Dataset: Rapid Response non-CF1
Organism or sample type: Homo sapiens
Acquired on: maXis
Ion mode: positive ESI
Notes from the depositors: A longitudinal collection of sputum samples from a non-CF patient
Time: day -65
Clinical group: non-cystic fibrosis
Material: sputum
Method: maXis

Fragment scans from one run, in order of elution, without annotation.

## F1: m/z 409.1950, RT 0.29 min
# m/z, Intensität
96.9208, 0.151
98.9196, 0.059
105.9986, 0.061
112.8957, 0.156
114.8967, 0.060
120.0001, 0.066
136.0749, 0.065
164.9299, 0.081
166.9175, 0.060
167.9885, 0.062
169.9910, 0.099
176.0746, 0.052
180.9096, 0.073
186.9168, 0.080
191.0478, 0.048
191.0804, 0.078
196.8840, 0.131
202.8893, 0.049
207.9790, 0.060
240.8961, 0.062
244.8907, 0.043
260.8506, 0.051
277.0980, 0.066
291.0240, 0.046
323.1631, 0.071
354.0831, 0.047
409.1949, 1.000

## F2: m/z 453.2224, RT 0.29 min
# m/z, Intensität
96.9244, 0.092
98.9220, 0.074
100.9217, 0.057
112.8960, 0.187
120.0067, 0.056
121.9943, 0.048
135.0048, 0.057
150.9806, 0.077
158.9655, 0.054
164.9323, 0.161
169.9964, 0.068
186.9160, 0.070
198.9893, 0.055
205.9730, 0.044
207.0557, 0.047
216.9218, 0.053
218.9897, 0.044
226.0347, 0.046
244.8777, 0.054
251.1223, 0.069
252.0115, 0.046
271.9927, 0.043
273.0395, 0.043
292.9266, 0.045
307.0663, 0.048
322.8452, 0.044
340.0633, 0.053
453.2224, 1.000

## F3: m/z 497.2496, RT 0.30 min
# m/z, Intensität
112.8980, 0.187
114.8946, 0.134
129.1006, 0.058
135.0038, 0.195
151.9525, 0.057
164.9326, 0.094
176.0786, 0.066
180.9011, 0.079
185.9642, 0.109
191.0777, 0.071
192.0238, 0.088
192.0417, 0.150
202.8898, 0.078
203.0569, 0.132
208.0208, 0.059
210.0528, 0.111
212.8522, 0.081
212.9785, 0.062
244.8759, 0.112
260.8501, 0.080
278.8237, 0.075
284.0906, 0.062
302.8451, 0.068
317.9668, 0.061
330.8232, 0.059
365.1181, 0.090
376.9915, 0.059
497.2482, 1.000

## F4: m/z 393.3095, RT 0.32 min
# m/z, Intensität
80.9687, 0.037
96.9451, 0.042
98.9436, 0.099
112.9206, 0.029
131.1239, 0.051
134.0484, 0.027
140.1035, 0.038
156.0778, 0.040
159.1176, 0.038
160.9814, 0.040
162.0897, 0.038
164.9722, 0.082
178.9861, 0.033
180.9471, 0.199
207.0624, 0.039
211.1794, 0.041
212.8957, 0.024
214.0597, 0.069
221.0753, 0.041
227.1076, 0.042
244.9302, 0.032
287.0610, 0.044
393.3084, 1.000

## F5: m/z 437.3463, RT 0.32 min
# m/z, Intensität
96.9446, 0.054
114.9203, 0.045
135.0353, 0.035
146.1349, 0.031
164.9704, 0.133
176.0789, 0.034
176.1157, 0.033
180.9490, 0.059
186.9572, 0.052
191.0823, 0.040
196.9168, 0.031
198.9250, 0.047
210.1088, 0.035
222.9489, 0.048
244.1986, 0.034
244.9397, 0.031
247.1684, 0.031
257.0653, 0.038
258.2162, 0.031
262.9112, 0.032
282.1208, 0.032
285.1241, 0.032
288.9277, 0.048
302.9065, 0.032
381.9907, 0.042
410.9267, 0.037
435.3552, 0.033
437.3465, 1.000

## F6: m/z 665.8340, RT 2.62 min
# m/z, Intensität
116.0708, 0.077
145.0476, 0.093
152.0564, 0.089
188.9299, 0.094
227.1073, 0.104
255.1083, 0.100
258.1065, 0.119
290.1358, 0.100
300.1622, 0.116
317.2394, 0.080
358.0051, 0.096
373.2003, 0.090
437.1387, 0.096
471.2271, 0.084
473.8803, 0.080
504.7401, 0.077
511.1241, 0.079
536.1865, 0.080
594.8015, 0.077
598.2825, 0.153
600.7844, 0.086
608.3171, 0.102
609.3118, 0.089
609.8223, 0.094
647.3663, 0.082
657.3536, 0.092
657.8217, 0.084
665.8333, 1.000

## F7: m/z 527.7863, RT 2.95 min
# m/z, Intensität
86.0948, 0.152
129.1009, 0.346
143.1149, 0.143
147.0786, 0.171
155.1167, 0.165
156.0758, 0.111
183.1135, 0.152
183.1467, 0.314
184.1509, 0.165
200.1378, 1.000
201.1394, 0.155
211.1441, 0.208
225.1197, 0.120
226.1499, 0.117
228.1330, 0.240
229.1524, 0.463
266.0726, 0.105
275.1693, 0.116
286.1174, 0.151
325.1906, 0.142
369.2442, 0.102
382.2795, 0.102
414.2198, 0.166
414.7171, 0.319
456.7485, 0.154
470.7662, 0.111
504.2538, 0.123
525.2998, 0.225

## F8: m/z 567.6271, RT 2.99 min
# m/z, Intensität
84.0440, 0.170
106.0470, 0.172
126.8761, 0.174
129.1003, 0.594
133.0837, 0.339
159.0888, 0.172
185.0880, 0.209
187.1059, 0.170
188.1466, 0.172
201.1228, 0.223
203.1015, 1.000
204.1045, 0.172
215.1252, 0.202
229.1521, 0.186
231.0979, 0.828
233.0957, 0.172
243.1331, 0.259
279.1495, 0.200
280.1468, 0.200
285.1220, 0.177
302.1329, 0.406
304.1542, 0.241
325.1866, 0.369
326.1419, 0.206
353.1511, 0.172
382.2055, 0.174
447.7466, 0.174
564.2828, 0.250

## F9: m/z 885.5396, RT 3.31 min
# m/z, Intensität
84.0393, 0.201
96.9195, 0.184
198.1242, 0.201
201.1266, 0.175
216.1322, 0.299
226.1169, 0.181
226.1577, 0.244
242.1874, 0.218
249.1226, 0.181
258.1107, 0.184
259.1455, 0.198
293.0993, 0.193
298.1508, 0.187
302.0974, 0.178
311.1227, 0.236
347.1956, 0.178
366.1466, 0.193
413.3210, 0.198
417.2423, 0.201
456.3155, 0.259
502.6923, 0.184
564.0655, 0.184
593.8323, 0.218
699.2888, 0.184
755.4359, 0.210
769.4598, 0.256
849.3575, 0.181
885.5372, 1.000

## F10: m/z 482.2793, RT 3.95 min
# m/z, Intensität
86.0945, 0.337
110.0694, 0.110
120.0806, 1.000
129.1002, 0.344
148.0604, 0.410
155.0817, 0.131
173.1281, 0.507
174.1274, 0.146
177.1010, 0.307
189.1193, 0.099
197.1296, 0.120
201.1216, 0.527
205.0929, 0.096
226.1157, 0.130
228.1313, 0.192
242.1560, 0.134
291.1563, 0.105
295.1320, 0.128
300.1879, 0.100
313.1953, 0.086
341.2186, 0.177
342.2525, 0.118
370.2484, 0.116
389.2205, 0.090
398.2461, 0.117
404.2253, 0.111
421.7704, 0.100
469.3048, 0.097

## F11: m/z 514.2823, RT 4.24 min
# m/z, Intensität
84.0411, 0.349
84.0775, 0.238
86.0939, 0.404
110.0723, 0.229
118.0235, 0.229
118.1532, 0.241
120.0798, 0.461
129.1013, 0.374
156.0980, 0.223
173.1275, 1.000
186.1261, 0.244
195.1129, 0.241
198.1298, 0.416
201.1190, 0.358
203.1006, 0.795
225.1234, 0.319
254.1613, 0.515
294.1400, 0.461
294.1792, 0.262
302.6734, 0.232
312.1536, 0.834
339.6989, 0.262
350.1706, 0.425
359.1964, 0.307
373.2331, 0.292
397.2462, 0.385
402.2306, 0.292
407.2364, 0.431

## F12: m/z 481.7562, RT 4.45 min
# m/z, Intensität
86.0940, 0.889
104.0490, 0.729
110.0756, 0.451
129.0662, 0.457
134.0549, 0.407
159.0875, 0.451
160.0895, 0.407
173.1326, 0.506
195.1168, 0.568
197.1287, 1.000
213.0831, 0.444
225.1273, 0.407
226.1167, 0.407
237.1358, 0.574
259.0675, 0.457
259.1549, 0.481
294.1414, 0.889
373.2426, 0.506
384.1970, 0.617
401.2175, 0.568
402.7126, 0.432
418.1806, 0.407
419.2327, 0.636
430.2294, 0.407
440.2195, 0.420
446.1534, 0.420
446.6616, 0.525
481.7555, 0.889

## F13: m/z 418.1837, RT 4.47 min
# m/z, Intensität
81.9728, 0.118
96.0779, 0.084
129.0997, 0.087
131.1319, 0.097
139.8378, 0.101
143.1173, 0.110
208.0384, 0.087
218.1094, 0.117
254.0666, 0.085
261.1010, 0.084
261.1430, 0.115
264.0680, 0.100
268.1798, 0.089
285.1732, 0.087
291.1357, 0.211
297.1212, 0.107
305.1004, 0.088
327.9609, 0.095
337.6541, 0.101
342.1158, 0.150
346.6593, 0.159
347.1660, 0.107
347.6725, 0.087
371.6544, 0.092
374.1832, 0.092
400.1711, 0.348
401.1674, 0.140
416.3512, 1.000

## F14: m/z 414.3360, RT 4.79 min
# m/z, Intensität
81.0682, 0.029
98.0599, 0.026
98.0993, 0.036
103.1217, 0.027
105.0708, 0.031
110.0715, 0.025
112.9904, 0.032
126.1226, 0.025
135.0049, 0.031
139.0209, 0.028
146.0741, 0.029
147.1259, 0.036
154.0558, 0.038
159.0801, 0.029
178.1427, 0.027
192.8105, 0.029
244.9828, 0.028
260.8411, 0.024
260.8700, 0.025
285.1228, 0.025
295.0493, 0.032
314.8999, 0.030
332.1465, 0.024
334.9965, 0.024
363.8247, 0.028
408.3090, 0.024
412.3153, 0.023
414.3370, 1.000

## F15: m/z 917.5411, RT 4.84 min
# m/z, Intensität
138.0551, 0.542
159.1452, 0.532
170.0412, 0.651
173.0980, 0.670
177.0803, 0.523
204.0907, 0.789
274.0897, 0.514
277.1469, 0.523
361.2281, 0.542
394.2158, 0.560
428.2363, 0.532
446.2375, 0.550
453.2485, 0.752
454.2474, 0.532
455.3284, 0.523
471.2486, 0.734
471.2874, 0.578
476.2043, 0.569
486.2975, 0.596
496.6801, 0.605
556.7808, 0.642
583.4412, 0.917
620.8130, 0.523
641.8146, 0.578
657.2408, 0.615
742.7916, 0.542
748.9480, 0.542
917.5457, 1.000

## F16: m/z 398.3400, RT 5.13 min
# m/z, Intensität
84.0758, 0.102
115.0366, 0.101
140.1413, 0.086
145.0261, 0.074
154.0460, 0.072
205.0331, 0.086
206.9875, 0.120
219.0529, 0.096
222.0996, 0.090
234.0773, 0.093
240.9980, 0.077
245.0700, 0.114
245.1540, 0.077
261.1174, 0.104
267.0515, 0.074
267.9814, 0.082
290.1699, 0.083
301.0757, 0.083
323.0942, 0.101
358.1897, 0.075
371.1335, 0.085
384.1590, 0.082
387.1610, 0.126
389.2525, 0.093
389.4055, 0.110
394.1387, 0.075
395.1615, 0.080
398.3422, 1.000

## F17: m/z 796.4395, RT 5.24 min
# m/z, Intensität
86.0932, 0.127
102.0405, 0.119
120.0667, 0.119
146.1174, 0.142
169.1351, 0.130
242.1535, 0.121
243.1704, 1.000
244.1736, 0.336
244.2087, 0.129
246.1260, 0.170
327.2198, 0.132
335.0682, 0.155
346.1668, 0.123
373.1457, 0.202
458.2360, 0.151
468.3148, 0.125
486.2418, 0.178
487.2540, 0.123
510.1407, 0.129
529.2131, 0.121
583.0226, 0.129
583.2907, 0.127
650.3643, 0.132
652.3632, 0.127
669.3666, 0.238
711.2831, 0.153
751.3936, 0.132
796.4358, 0.136

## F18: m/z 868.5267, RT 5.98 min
# m/z, Intensität
76.9165, 0.097
86.0983, 0.142
87.0898, 0.090
104.0483, 0.102
124.0394, 0.087
132.1035, 0.092
147.0849, 0.086
184.0700, 0.079
186.0746, 0.090
215.1383, 1.000
216.1412, 0.381
217.1457, 0.084
242.1101, 0.095
249.1164, 0.090
298.0891, 0.082
354.1679, 0.084
357.1670, 0.089
357.1933, 0.082
409.2093, 0.103
420.0121, 0.092
437.1940, 0.092
475.2705, 0.086
493.7431, 0.103
567.3326, 0.111
605.5543, 0.079
767.1238, 0.079
781.3387, 0.086
796.8284, 0.086

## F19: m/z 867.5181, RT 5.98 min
# m/z, Intensität
80.9447, 0.099
215.1375, 1.000
216.1407, 0.155
217.0860, 0.090
217.1502, 0.085
256.1112, 0.116
263.2320, 0.090
274.0913, 0.078
301.1411, 0.087
324.0523, 0.099
391.0192, 0.081
447.2672, 0.078
453.1510, 0.078
528.4176, 0.107
535.2803, 0.100
543.1319, 0.094
549.0593, 0.090
656.3445, 0.093
666.3128, 0.078
679.0626, 0.091
701.8407, 0.091
704.9935, 0.094
721.3542, 0.081
730.9640, 0.094
767.8838, 0.079
778.4187, 0.097
840.9955, 0.084
865.3990, 0.102

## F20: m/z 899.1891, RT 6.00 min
# m/z, Intensität
104.9547, 0.141
119.9884, 0.110
199.1919, 0.104
204.1006, 0.135
218.9441, 0.131
229.1540, 1.000
254.1524, 0.124
277.1771, 0.120
292.1033, 0.106
300.2072, 0.151
315.1507, 0.106
358.1785, 0.110
386.7349, 0.116
399.3058, 0.116
416.2971, 0.114
451.2238, 0.125
473.2881, 0.108
527.3036, 0.124
539.8896, 0.106
553.2504, 0.118
555.3658, 0.122
579.2987, 0.179
600.3271, 0.122
623.3325, 0.215
670.9445, 0.118
736.0952, 0.137
753.4492, 0.108
868.4963, 0.159

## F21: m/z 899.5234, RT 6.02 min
# m/z, Intensität
144.0701, 0.091
159.0727, 0.085
175.1100, 0.096
188.1058, 0.090
200.1047, 0.084
207.0876, 0.072
229.1540, 1.000
230.1161, 0.079
230.1600, 0.136
231.1546, 0.148
256.0795, 0.073
304.2747, 0.078
320.2563, 0.102
366.1414, 0.096
392.9636, 0.087
432.2527, 0.076
462.2477, 0.073
469.3307, 0.082
499.2885, 0.081
548.2447, 0.073
577.5201, 0.103
583.3426, 0.076
585.3306, 0.118
587.3293, 0.081
595.3451, 0.102
600.3464, 0.073
608.3117, 0.078
850.5114, 0.081

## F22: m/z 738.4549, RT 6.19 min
# m/z, Intensität
104.1058, 0.097
136.0809, 0.115
146.9839, 0.082
163.1629, 0.086
171.0800, 0.096
184.0719, 0.304
184.7864, 0.086
186.0776, 0.105
204.0525, 0.092
227.1617, 0.082
263.1002, 0.082
323.2392, 0.118
325.2527, 0.094
338.0090, 0.081
369.2217, 0.088
393.3035, 0.136
431.2123, 0.098
437.1948, 1.000
438.0419, 0.085
438.1418, 0.097
438.1987, 0.594
440.3623, 0.082
489.2224, 0.093
521.2914, 0.094
523.7542, 0.092
547.0776, 0.088
670.3633, 0.102
735.5654, 0.092

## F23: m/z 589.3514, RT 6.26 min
# m/z, Intensität
53.0800, 0.084
103.0510, 0.083
120.9549, 0.386
122.9547, 0.069
136.9194, 0.079
137.0939, 0.091
153.9422, 0.086
167.0681, 0.071
172.1108, 0.079
190.9489, 0.079
192.1567, 0.087
206.0531, 0.076
209.1895, 0.075
250.1400, 0.093
281.1489, 0.093
285.1964, 0.086
286.2010, 0.076
287.1821, 0.080
289.1431, 1.000
290.1431, 0.178
291.1461, 0.107
303.0999, 0.069
305.1102, 0.084
311.1346, 0.083
341.1232, 0.071
365.2438, 0.079
376.8610, 0.079
377.2161, 0.086

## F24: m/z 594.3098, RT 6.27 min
# m/z, Intensität
76.9374, 0.076
131.0840, 0.092
133.0854, 0.093
142.9375, 0.256
144.9374, 0.079
205.7822, 0.075
206.0503, 0.096
236.1100, 0.062
240.1283, 0.104
247.0498, 0.090
289.1448, 0.168
290.1595, 0.130
291.1465, 0.202
291.1762, 0.076
300.9306, 0.064
311.1253, 1.000
311.9893, 0.085
312.1290, 0.154
313.1280, 0.144
319.9074, 0.071
328.1912, 0.082
329.1367, 0.168
337.2717, 0.124
350.2096, 0.089
365.0844, 0.098
383.0413, 0.075
387.1958, 0.078
592.3961, 0.084

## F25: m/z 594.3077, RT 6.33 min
# m/z, Intensität
83.0454, 0.081
120.9527, 0.104
135.0996, 0.093
142.9402, 0.143
146.9764, 0.082
162.0904, 0.084
167.1016, 0.106
181.1722, 0.088
184.0680, 0.082
208.0011, 0.079
216.0825, 0.081
217.1504, 0.088
230.8765, 0.082
261.0338, 0.097
272.1725, 0.074
284.1770, 0.072
291.1396, 0.104
291.2000, 0.119
311.1264, 1.000
311.1764, 0.076
312.1312, 0.244
313.1227, 0.129
337.2711, 0.154
350.1205, 0.078
368.9384, 0.093
385.2739, 0.085
390.2020, 0.124
407.2011, 0.099

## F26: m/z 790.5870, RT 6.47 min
# m/z, Intensität
86.0972, 0.132
104.1042, 0.055
117.0851, 0.125
143.1196, 0.061
145.0571, 0.055
173.1190, 0.062
175.1316, 0.097
176.1331, 0.055
184.0742, 0.335
219.1262, 0.056
230.1551, 0.096
233.1721, 0.128
246.1414, 0.055
291.2135, 0.061
300.2917, 0.055
322.2718, 1.000
323.2755, 0.224
323.3133, 0.071
324.2503, 0.115
339.2813, 0.058
383.2647, 0.055
484.2728, 0.088
494.3199, 0.064
494.4189, 0.058
527.2391, 0.072
535.1237, 0.063
685.2249, 0.054
790.5876, 0.055

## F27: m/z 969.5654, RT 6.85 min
# m/z, Intensität
155.0099, 0.048
247.0543, 0.062
313.2728, 1.000
314.2768, 0.230
315.2783, 0.063
339.2909, 0.057
449.2650, 0.193
450.2682, 0.043
467.2765, 0.151
468.2791, 0.053
480.3054, 0.072
481.3097, 0.050
485.2803, 0.047
518.3268, 0.052

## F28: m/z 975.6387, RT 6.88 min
# m/z, Intensität
104.1033, 0.095
184.0718, 0.080
313.2728, 0.083
314.2730, 0.056
478.3287, 0.048
482.3582, 0.171
483.3576, 0.056
496.3401, 1.000
497.3418, 0.250
498.3506, 0.055
518.3169, 0.083
544.3422, 0.062
546.3608, 0.042

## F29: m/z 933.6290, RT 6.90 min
# m/z, Intensität
104.1063, 0.124
138.0501, 0.058
155.1088, 0.065
169.1431, 0.066
173.1166, 0.070
184.0765, 0.076
340.2931, 0.065
419.2510, 0.054
438.2871, 0.057
457.2823, 0.059
469.2835, 0.065
478.3261, 0.073
496.3388, 1.000
497.3433, 0.200
498.3381, 0.126
500.2890, 0.055
503.3839, 0.064
504.3396, 0.058
504.3701, 0.098
518.3223, 0.087
518.4492, 0.058
522.2627, 0.055
522.3519, 0.150
544.3401, 0.129
545.3447, 0.055
606.3916, 0.062
635.8467, 0.074
772.5682, 0.062

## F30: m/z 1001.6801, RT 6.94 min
# m/z, Intensität
86.0936, 0.061
104.1059, 0.159
118.8999, 0.050
184.0710, 0.227
185.0700, 0.053
239.2391, 0.052
241.1060, 0.058
314.2732, 0.079
443.2907, 0.061
459.2480, 0.079
480.3437, 0.495
481.3458, 0.140
482.3568, 0.220
496.3534, 0.056
518.3113, 0.159
519.3085, 0.065
522.0171, 0.055
522.3582, 1.000
523.3155, 0.052
523.3566, 0.277
524.3569, 0.077
544.3336, 0.146
549.2457, 0.051
579.0879, 0.053
602.2985, 0.050
618.2456, 0.050
952.5255, 0.051
1001.6878, 0.094

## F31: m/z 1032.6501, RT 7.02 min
# m/z, Intensität
104.1055, 0.105
184.0726, 0.144
445.2693, 0.050
504.3456, 0.057
508.3660, 0.042
518.3270, 0.058
519.3273, 0.047
520.6747, 0.047
522.3546, 1.000
522.4691, 0.043
523.3580, 0.358
523.4546, 0.085
524.3386, 0.106
524.3679, 0.087
525.3243, 0.041

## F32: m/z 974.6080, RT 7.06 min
# m/z, Intensität
86.0928, 0.101
104.1113, 0.096
143.1189, 0.095
144.1227, 0.082
173.0170, 0.085
179.1286, 0.082
184.0763, 0.110
198.0517, 0.166
226.7902, 0.077
265.2809, 0.085
291.0850, 0.098
311.1266, 0.082
359.1951, 0.077
366.1340, 0.082
446.3009, 0.107
447.3071, 0.086
464.3137, 1.000
464.3680, 0.091
465.3165, 0.255
467.3334, 0.108
469.3352, 0.104
475.0673, 0.086
508.3745, 0.378
509.3735, 0.110
510.3951, 0.101
531.3558, 0.079
628.5933, 0.080
843.4308, 0.101

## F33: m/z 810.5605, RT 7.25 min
# m/z, Intensität
89.0570, 0.074
104.1011, 0.075
112.0752, 0.079
133.0822, 0.231
146.9797, 0.103
163.0764, 0.075
164.0119, 0.066
175.0968, 0.088
177.1113, 0.131
184.0721, 1.000
189.1077, 0.105
208.0040, 0.090
209.1121, 0.083
219.1205, 0.066
255.1533, 0.066
291.2343, 0.131
293.2356, 0.065
314.1763, 0.066
405.7104, 0.067
443.2530, 0.090
553.3669, 0.066
594.3026, 0.067
618.1813, 0.066
629.6609, 0.068
757.5520, 0.082
766.5624, 0.066
786.5650, 0.075
808.5989, 0.138

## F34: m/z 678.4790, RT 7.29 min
# m/z, Intensität
89.0572, 0.162
113.0559, 0.113
125.0199, 0.154
133.0839, 0.198
134.0940, 0.115
148.0750, 0.111
165.0864, 0.180
165.1595, 0.115
166.0599, 0.125
175.0953, 0.136
184.0709, 1.000
235.1293, 0.125
238.1058, 0.113
247.2087, 0.208
273.2272, 0.119
284.1770, 0.119
291.2308, 0.123
292.2389, 0.184
297.1616, 0.140
357.1657, 0.113
402.1864, 0.136
409.2896, 0.119
477.2442, 0.113
505.2338, 0.156
510.2437, 0.117
524.1718, 0.121
615.2684, 0.121
626.2534, 0.117

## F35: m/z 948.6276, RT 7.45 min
# m/z, Intensität
104.1051, 0.166
185.1677, 0.101
204.0866, 0.128
217.1449, 0.097
248.1201, 0.094
309.2783, 0.094
355.0594, 0.103
367.1582, 0.101
426.3635, 0.128
506.3661, 0.120
524.1592, 0.101
524.3683, 1.000
524.4385, 0.109
525.3740, 0.679
526.3709, 0.162
528.1261, 0.094
546.3550, 0.097
547.3640, 0.179
573.1913, 0.094
573.4912, 0.124
612.2410, 0.105
669.1956, 0.128
704.6041, 0.092
756.5385, 0.103
783.5920, 0.092
810.4669, 0.105
832.5671, 0.105
862.4849, 0.101

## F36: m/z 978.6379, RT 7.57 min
# m/z, Intensität
184.0733, 0.085
216.0554, 0.043
268.2675, 0.045
293.2285, 0.054
294.3129, 0.055
295.3133, 0.054
312.3275, 0.041
423.2816, 0.059
448.3175, 0.142
465.8111, 0.045
466.3284, 1.000
467.3330, 0.248
468.3372, 0.080
510.2889, 0.055
510.3908, 0.048
557.2860, 0.046

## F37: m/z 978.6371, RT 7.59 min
# m/z, Intensität
137.1268, 0.042
168.0589, 0.040
198.0575, 0.040
198.9729, 0.054
201.1181, 0.058
242.1503, 0.040
264.2649, 0.040
294.3292, 0.051
312.3226, 0.057
317.2535, 0.041
330.1604, 0.041
366.1368, 0.068
367.1498, 0.051
397.2504, 0.050
447.2670, 0.062
448.3076, 0.107
449.3267, 0.064
466.3292, 1.000
467.3300, 0.341
468.3366, 0.157
480.9644, 0.044
510.3886, 0.113
511.3892, 0.048
520.5020, 0.068
525.3922, 0.054
557.2711, 0.074
558.2781, 0.046
808.5762, 0.045

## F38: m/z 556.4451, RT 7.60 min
# m/z, Intensität
89.0561, 0.141
133.0796, 0.131
142.9532, 0.102
156.0956, 0.129
178.1188, 0.104
189.0037, 0.100
198.9735, 0.973
199.9780, 0.127
290.7897, 0.100
294.1723, 0.125
301.1376, 0.125
319.1328, 0.095
337.6540, 0.120
364.1659, 0.113
365.3010, 0.104
368.3158, 0.088
383.2437, 0.107
392.8057, 0.170
462.7903, 0.120
465.2366, 1.000
465.3339, 0.145
466.2359, 0.406
467.2304, 0.093
483.4394, 0.093
530.8146, 0.122
534.2872, 0.093
539.4161, 0.122
553.4041, 0.098

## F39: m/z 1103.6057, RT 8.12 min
# m/z, Intensität
563.2988, 1.000
564.3003, 0.380
565.3049, 0.066
581.3085, 0.129

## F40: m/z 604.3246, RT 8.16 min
# m/z, Intensität
184.0743, 0.042
563.2966, 1.000
564.3016, 0.314
565.3107, 0.079
581.3100, 0.198
582.3107, 0.058
604.3197, 0.079

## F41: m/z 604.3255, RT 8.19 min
# m/z, Intensität
121.0644, 0.041
172.0798, 0.048
173.0945, 0.044
217.1244, 0.045
253.1608, 0.041
277.1599, 0.046
282.1640, 0.044
289.1451, 0.042
341.1698, 0.043
361.2703, 0.047
408.7998, 0.045
427.3284, 0.043
494.2563, 0.042
563.2982, 1.000
563.4905, 0.041
564.3032, 0.341
565.3138, 0.068
566.3017, 0.045
581.3112, 0.125
582.3110, 0.084
604.3182, 0.050

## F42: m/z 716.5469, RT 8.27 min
# m/z, Intensität
79.0495, 0.054
86.0947, 0.043
89.0600, 0.047
95.0461, 0.044
121.1081, 0.040
125.0934, 0.050
133.0851, 0.046
180.1091, 0.043
184.0733, 1.000
184.1047, 0.051
185.0746, 0.053
186.0016, 0.051
241.2605, 0.044
285.2708, 0.040
337.2679, 0.084
338.2805, 0.046
422.2032, 0.044
478.3485, 0.046
575.5117, 0.048
577.5237, 0.142
579.5323, 0.042
700.5150, 0.061

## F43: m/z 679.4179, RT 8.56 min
# m/z, Intensität
86.0929, 0.026
138.0595, 0.026
163.0868, 0.025
176.2089, 0.027
180.8409, 0.024
184.0732, 0.247
257.2455, 0.025
267.1258, 0.058
291.2447, 0.028
311.1549, 0.024
319.2188, 0.028
323.1801, 0.038
324.1895, 0.045
325.1974, 0.041
349.2081, 0.031
376.2563, 0.029
379.2368, 0.027
381.1848, 0.029
387.2711, 0.026
402.2391, 0.024
416.1747, 0.035
455.0028, 0.033
498.1931, 0.024
551.4094, 0.026
558.3826, 0.024
608.3948, 0.043
664.4475, 0.027
679.4203, 1.000

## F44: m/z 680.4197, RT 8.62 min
# m/z, Intensität
87.0973, 0.066
104.1031, 0.060
107.0834, 0.064
184.0722, 1.000
184.1140, 0.076
185.0773, 0.101
187.9777, 0.064
193.0425, 0.072
287.1405, 0.063
305.2464, 0.061
314.3007, 0.063
340.3186, 0.061
351.2188, 0.063
352.1657, 0.077
359.1648, 0.072
416.3214, 0.085
467.3518, 0.061
493.2974, 0.063
506.4837, 0.067
522.1035, 0.070
538.5370, 0.065
539.2708, 0.081
551.3333, 0.136
552.3389, 0.109
607.3953, 0.095
677.4081, 0.084
678.4755, 0.105
680.4171, 0.096

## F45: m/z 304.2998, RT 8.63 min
# m/z, Intensität
71.8949, 0.119
80.0478, 0.306
81.0433, 0.091
92.0527, 0.103
95.0831, 0.115
97.0764, 0.087
106.0616, 0.077
107.0610, 0.075
107.0815, 0.113
109.1007, 0.095
119.0817, 0.153
147.1142, 0.125
160.0850, 0.091
165.0679, 0.062
168.1083, 0.115
171.1217, 0.127
184.8784, 0.129
187.1531, 0.115
222.1030, 0.115
229.0563, 0.153
231.1762, 0.079
263.1229, 0.129
264.2947, 0.113
264.9706, 0.087
302.7238, 0.046
304.2974, 1.000

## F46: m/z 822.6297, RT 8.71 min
# m/z, Intensität
76.9115, 0.065
86.0929, 0.084
87.0409, 0.069
98.9836, 0.083
135.1207, 0.087
139.1502, 0.076
146.9800, 0.115
166.0603, 0.063
184.0721, 1.000
185.0765, 0.078
186.0823, 0.078
266.2923, 0.075
274.0950, 0.071
406.3159, 0.071
421.2442, 0.078
457.2361, 0.068
489.3546, 0.069
501.2950, 0.064
533.5443, 0.067
649.5192, 0.089
697.4465, 0.068
750.4957, 0.065
757.5480, 0.102
759.5106, 0.092
761.5856, 0.087
820.6110, 0.137
820.6627, 0.075
822.6321, 0.125

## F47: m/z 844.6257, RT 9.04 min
# m/z, Intensität
86.0964, 0.076
97.0977, 0.085
125.0050, 0.080
146.9788, 0.094
153.1295, 0.081
181.1427, 0.076
184.0723, 1.000
185.0759, 0.243
265.9804, 0.106
325.0012, 0.083
461.2350, 0.086
599.5015, 0.074
604.1560, 0.073
641.4070, 0.076
656.0898, 0.085
661.6059, 0.143
662.6134, 0.087
669.4468, 0.076
728.5230, 0.125
729.6155, 0.074
782.5610, 0.116
783.5338, 0.153
784.5646, 0.126
786.5515, 0.113
786.5982, 0.112
788.6121, 0.076
842.6024, 0.140
844.6171, 0.155

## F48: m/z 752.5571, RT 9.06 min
# m/z, Intensität
146.9809, 1.000
147.1187, 0.105
164.9910, 0.118
184.0725, 0.901
239.2371, 0.150
337.2818, 0.070
361.2746, 0.245
363.2965, 0.133
387.2912, 0.125
389.3052, 0.164
390.3012, 0.070
392.2883, 0.136
393.3000, 0.073
441.2369, 0.130
549.4909, 0.114
551.5009, 0.364
552.5022, 0.094
567.4371, 0.084
571.4680, 0.305
572.4760, 0.088
573.4846, 0.575
599.5090, 0.073
613.5518, 0.068
695.4608, 0.212
696.4643, 0.102
697.4781, 0.612
698.4727, 0.080
750.5800, 0.075

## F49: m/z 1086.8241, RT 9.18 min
# m/z, Intensität
146.9767, 0.148
184.0763, 0.134
308.2235, 0.119
420.9709, 0.119
481.8727, 0.131
530.4220, 0.126
580.5488, 0.148
591.2980, 0.112
629.6022, 0.117
669.4640, 0.134
695.4687, 0.122
695.5211, 0.148
697.4622, 0.112
703.4439, 0.157
706.5477, 0.198
726.5125, 0.119
728.5182, 1.000
729.5232, 0.200
730.5215, 0.313
731.4706, 0.119
731.5578, 0.115
742.5660, 0.148
754.5345, 0.112
776.5523, 0.131
782.5800, 0.184
796.6055, 0.115
810.5746, 0.134
829.4386, 0.115

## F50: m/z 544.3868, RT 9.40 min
# m/z, Intensität
97.0275, 0.122
151.0728, 0.128
151.0952, 0.126
161.0564, 0.469
162.0605, 0.117
163.0733, 0.166
165.0531, 0.181
179.0701, 0.403
180.0720, 0.111
183.0668, 0.117
185.0835, 0.188
189.0556, 0.228
197.0833, 0.181
207.0645, 0.409
208.0683, 0.134
225.0749, 1.000
226.0801, 0.256
234.1204, 0.113
235.1243, 0.205
243.0675, 0.136
258.1258, 0.121
281.1404, 0.185
283.1634, 0.149
295.1901, 0.130
299.1583, 0.156
355.2059, 0.160
393.2483, 0.136
482.3786, 0.181

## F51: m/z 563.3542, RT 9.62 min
# m/z, Intensität
80.0512, 0.139
134.0685, 0.116
151.0721, 0.362
179.0666, 0.541
180.0718, 0.176
187.1391, 0.116
197.0797, 1.000
199.1272, 0.137
215.0884, 0.213
239.0927, 0.439
268.2741, 0.122
282.2795, 0.182
310.3085, 0.321
336.1544, 0.130
347.7848, 0.126
391.2052, 0.329
392.2141, 0.168
448.2608, 0.234
451.2319, 0.211
453.2521, 0.149
479.9361, 0.130
503.3275, 0.309
504.3359, 0.188
504.4142, 0.124
547.7092, 0.128
560.3995, 0.536
561.3874, 0.238
563.3570, 0.797
